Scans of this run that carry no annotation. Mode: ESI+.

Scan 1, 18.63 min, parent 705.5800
184.0547:999 185.0768:284 186.0533:108 686.5498:45 687.5913:117

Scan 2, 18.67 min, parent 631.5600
271.2753:69 272.3073:70 342.3399:999 343.3162:156

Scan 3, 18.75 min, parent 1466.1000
732.6331:768 733.5970:999 734.5589:383 746.6156:106 747.6378:148 748.5858:58 916.6678:63

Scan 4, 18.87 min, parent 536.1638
149.0451:583 221.0848:149 223.0640:121 281.0515:999 299.0622:920 326.9664:113 341.0184:157 344.9770:218 359.0291:140 415.0374:582

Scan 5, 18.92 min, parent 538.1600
149.0449:970 151.0416:268 281.0512:948 282.0517:407 283.0485:999 299.0619:781 300.0621:373 301.0592:939 346.9739:287 417.0351:997

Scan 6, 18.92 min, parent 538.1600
281.0724:77 282.0302:43 283.0820:117 504.2669:41 505.1549:445 520.1823:71 521.1835:999

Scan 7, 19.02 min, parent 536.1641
149.0449:577 221.0845:156 223.0637:110 281.0513:999 299.0619:899 326.9659:118 341.0179:150 344.9767:223 359.0288:145 415.0370:599

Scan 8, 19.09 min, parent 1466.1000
732.6626:786 733.6355:999 734.5903:325 746.6350:104 747.6376:150 748.6460:51 916.7134:65

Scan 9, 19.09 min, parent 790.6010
605.6099:102 649.5771:999 732.6110:145

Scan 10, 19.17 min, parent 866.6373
355.0828:80 357.2235:63 681.7033:406 734.8055:66 735.7794:189 808.7048:999 816.6153:54 817.4344:122 831.3480:62

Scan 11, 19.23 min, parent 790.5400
605.6326:552 649.6089:999 732.6325:100

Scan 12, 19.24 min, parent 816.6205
629.6609:115 630.7468:164 631.5899:999 675.5659:297 758.6406:478

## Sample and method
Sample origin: Homo sapiens
Instrument: LTQ Orbitrap Velos
Sample: extract: chloroform/methanol lipid phase (MPLEx); time: 24 h; treatment: Ebola virus infection; material: hepatocarcinoma cell line cells; method: lipidomics LC-MS/MS positive mode, LTQ Orbitrap Velos
Project: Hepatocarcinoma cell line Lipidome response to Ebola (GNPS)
